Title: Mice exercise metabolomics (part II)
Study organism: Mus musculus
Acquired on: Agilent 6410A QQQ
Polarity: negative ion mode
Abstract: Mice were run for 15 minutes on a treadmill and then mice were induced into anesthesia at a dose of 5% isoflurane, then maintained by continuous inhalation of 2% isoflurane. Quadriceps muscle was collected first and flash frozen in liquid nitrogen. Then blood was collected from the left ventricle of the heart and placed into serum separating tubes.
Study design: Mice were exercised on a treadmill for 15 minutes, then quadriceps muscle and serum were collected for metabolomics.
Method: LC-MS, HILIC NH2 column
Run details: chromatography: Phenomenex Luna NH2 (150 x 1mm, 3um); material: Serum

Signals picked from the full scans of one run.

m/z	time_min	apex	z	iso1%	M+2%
255.830	24.01	1.0e3	-	-	-
338.900	24.03	1.6e3	-	-	-
173.962	24.06	2.4e3	-	-	-
313.912	24.06	1.5e3	-	-	-
247.048	24.08	3.9e3	-	-	-
292.900	24.08	3.1e3	-	-	-
174.960	24.08	2.9e3	-	-	-
558.067	24.10	9.5e2	-	-	-
414.881	24.10	9.4e2	-	-	-
329.923	24.10	9.3e2	-	-	-
157.128	24.11	1.4e3	-	-	-
257.825	24.11	8.8e2	-	-	-
364.893	24.13	2.7e3	1	25	40
249.044	24.13	1.6e3	-	-	-
160.847	24.15	1.3e3	-	-	-
197.812	24.15	1.3e3	-	-	-
208.076	24.15	1.0e3	-	-	-
230.920	24.15	9.8e2	-	-	-
255.236	24.16	2.6e3	-	-	-
283.269	24.16	1.4e3	-	-	-
162.845	24.16	9.9e2	-	-	-
329.925	24.16	9.4e2	-	-	-
292.894	24.18	2.9e3	-	-	-
439.875	24.18	9.8e2	-	-	-
199.005	24.18	9.2e2	-	-	-
352.861	24.18	9.2e2	-	-	-
193.056	24.18	8.6e2	-	-	-
255.826	24.18	8.5e2	-	-	-
155.949	24.21	1.5e3	-	-	-
116.966	24.21	1.1e3	-	-	-
132.940	24.21	8.6e2	-	-	-
209.936	24.23	2.0e3	-	-	-
249.039	24.23	1.9e3	-	-	-
261.062	24.23	1.4e3	-	-	-
208.073	24.23	1.4e3	-	-	-
156.950	24.23	1.2e3	-	-	-
174.957	24.25	2.7e3	-	-	-
191.024	24.25	1.3e3	-	-	-
248.976	24.25	1.2e3	-	-	-
318.890	24.26	9.2e2	-	-	-
474.845	24.30	1.5e3	-	-	-
297.826	24.30	1.4e3	-	-	-
257.822	24.31	9.1e2	-	-	-
311.911	24.35	1.4e3	-	-	-
395.872	24.35	1.1e3	-	-	-
162.841	24.35	9.6e2	-	-	-
193.059	24.35	9.4e2	-	-	-
292.895	24.36	2.9e3	-	-	-
396.868	24.38	3.5e3	-	-	-
272.886	24.38	1.5e3	-	-	-
289.913	24.40	1.2e3	-	-	-
209.940	24.41	2.0e3	-	-	-
414.880	24.41	9.6e2	-	-	-
257.929	24.43	2.3e3	-	-	-
338.902	24.43	1.5e3	-	-	-
194.909	24.43	1.2e3	-	-	-
194.939	24.43	1.1e3	-	-	-
214.921	24.45	1.9e3	-	-	-
274.888	24.45	1.1e3	-	-	-
518.853	24.45	1.1e3	-	-	-
335.906	24.46	2.1e3	-	-	-
197.813	24.46	1.5e3	-	-	-
442.870	24.46	1.1e3	-	-	-
487.289	24.46	9.5e2	-	-	-
255.826	24.46	8.9e2	-	-	-
259.926	24.48	1.8e3	-	-	-
162.845	24.48	1.0e3	-	-	-
173.963	24.50	2.8e3	-	-	-
372.974	24.50	9.8e2	-	-	-
331.925	24.50	9.7e2	-	-	-
318.893	24.51	8.9e2	-	-	-
174.960	24.53	2.5e3	-	-	-
283.269	24.53	1.5e3	-	-	-
116.968	24.53	1.0e3	-	-	-
395.877	24.53	8.8e2	-	-	-
155.952	24.55	1.7e3	-	-	-
306.079	24.55	1.4e3	-	-	-
397.868	24.55	1.2e3	-	-	-
260.924	24.56	1.2e3	-	-	-
230.923	24.58	9.1e2	-	-	-
247.046	24.61	4.1e3	-	-	-
558.067	24.63	8.8e2	-	-	-
116.964	24.65	1.1e3	-	-	-
332.921	24.66	1.7e3	-	-	-
194.923	24.66	1.2e3	-	-	-
249.043	24.68	2.1e3	-	-	-
287.915	24.68	2.0e3	-	-	-
259.925	24.68	1.8e3	-	-	-
209.939	24.68	1.6e3	-	-	-
174.958	24.70	3.0e3	-	-	-
214.918	24.70	1.7e3	-	-	-
186.977	24.70	1.0e3	-	-	-
263.057	24.70	9.3e2	-	-	-
193.061	24.71	8.7e2	-	-	-
119.036	24.73	2.1e3	-	-	-
338.899	24.73	1.7e3	-	-	-
197.813	24.73	1.0e3	-	-	-
132.939	24.73	9.4e2	-	-	-
330.925	24.75	2.8e3	-	-	-
193.059	24.75	9.6e2	-	-	-
257.826	24.75	9.4e2	-	-	-
289.915	24.75	8.6e2	-	-	-
136.941	24.76	3.8e3	-	-	-
174.960	24.76	3.0e3	-	-	-
289.911	24.76	8.7e2	-	-	-
311.912	24.78	1.5e3	-	-	-
474.846	24.78	1.5e3	1	36	-
115.081	24.80	8.7e2	-	-	-
290.910	24.80	8.5e2	-	-	-
155.951	24.83	1.6e3	-	-	-
331.921	24.83	1.1e3	-	-	-
395.867	24.83	9.0e2	-	-	-
257.927	24.85	2.5e3	-	-	-
196.908	24.85	1.4e3	-	-	-
318.888	24.85	1.1e3	-	-	-
248.974	24.86	1.2e3	-	-	-
157.126	24.86	1.0e3	-	-	-
255.237	24.90	3.0e3	-	-	-
285.104	24.90	1.3e3	-	-	-
208.073	24.90	1.2e3	-	-	-
274.882	24.90	1.2e3	-	-	-
249.040	24.91	1.9e3	-	-	-
414.878	24.91	9.8e2	-	-	-
293.893	24.91	8.5e2	-	-	-
370.872	24.93	1.0e3	-	-	-
255.826	24.93	9.8e2	-	-	-
257.826	24.95	9.9e2	-	-	-
173.960	24.96	2.9e3	-	-	-
335.908	24.96	1.9e3	-	-	-
208.075	24.96	1.2e3	-	-	-
194.911	25.00	1.2e3	-	-	-
199.809	25.00	9.9e2	-	-	-
248.978	25.01	1.3e3	-	-	-
191.027	25.01	1.1e3	-	-	-
380.910	25.01	1.1e3	-	-	-
195.818	25.01	9.7e2	-	-	-
249.044	25.03	1.7e3	-	-	-
230.921	25.05	1.1e3	-	-	-
440.875	25.06	1.9e3	1	39	-
249.040	25.06	1.8e3	-	-	-
338.899	25.06	1.8e3	-	-	-
329.929	25.08	8.7e2	-	-	-
136.940	25.10	4.1e3	-	-	-
214.918	25.10	1.8e3	-	-	-
311.914	25.10	1.8e3	-	-	-
261.059	25.10	1.4e3	-	-	-
260.921	25.10	1.1e3	-	-	-
398.866	25.10	9.8e2	-	-	-
534.810	25.10	8.7e2	-	-	-
330.922	25.13	3.7e3	-	-	-
233.927	25.13	3.1e3	-	-	-
289.911	25.13	8.7e2	-	-	-
257.929	25.15	2.7e3	-	-	-
395.869	25.15	8.9e2	-	-	-
335.904	25.16	1.9e3	-	-	-
366.891	25.16	1.3e3	-	-	-
176.049	25.18	1.9e3	-	-	-
313.913	25.18	1.5e3	-	-	-
248.976	25.18	1.2e3	-	-	-
195.814	25.20	1.3e3	-	-	-
196.906	25.20	1.2e3	-	-	-
325.019	25.20	9.2e2	-	-	-
306.081	25.23	1.4e3	-	-	-
331.922	25.23	1.2e3	-	-	-
274.885	25.23	1.2e3	-	-	-
259.928	25.25	1.7e3	-	-	-
257.825	25.25	1.2e3	-	-	-
287.916	25.26	2.0e3	-	-	-
197.812	25.26	1.5e3	-	-	-
247.049	25.28	4.3e3	-	-	-
209.941	25.28	1.8e3	-	-	-
338.904	25.28	1.4e3	-	-	-
880.022	25.30	8.8e2	-	-	-
366.896	25.31	1.2e3	-	-	-
442.875	25.33	9.9e2	-	-	-
211.934	25.33	9.5e2	-	-	-
395.873	25.33	8.6e2	-	-	-
487.287	25.33	8.5e2	-	-	-
136.945	25.35	3.7e3	-	-	-
234.931	25.35	2.9e3	-	-	-
364.898	25.35	2.3e3	-	-	-
272.888	25.35	1.4e3	-	-	-
160.849	25.35	1.1e3	-	-	-
261.063	25.36	1.4e3	-	-	-
194.910	25.36	1.2e3	-	-	-
195.816	25.36	1.1e3	-	-	-
352.860	25.36	8.9e2	-	-	-
176.053	25.38	1.7e3	-	-	-
208.074	25.38	1.0e3	-	-	-
249.044	25.40	1.7e3	-	-	-
157.126	25.40	1.4e3	-	-	-
297.825	25.40	1.1e3	-	-	-
274.889	25.40	9.5e2	-	-	-
177.043	25.40	9.4e2	-	-	-
332.920	25.41	1.7e3	-	-	-
297.831	25.41	1.1e3	-	-	-
299.824	25.41	1.0e3	-	-	-
310.906	25.43	2.0e3	-	-	-
186.979	25.43	9.8e2	-	-	-
194.937	25.43	9.5e2	-	-	-
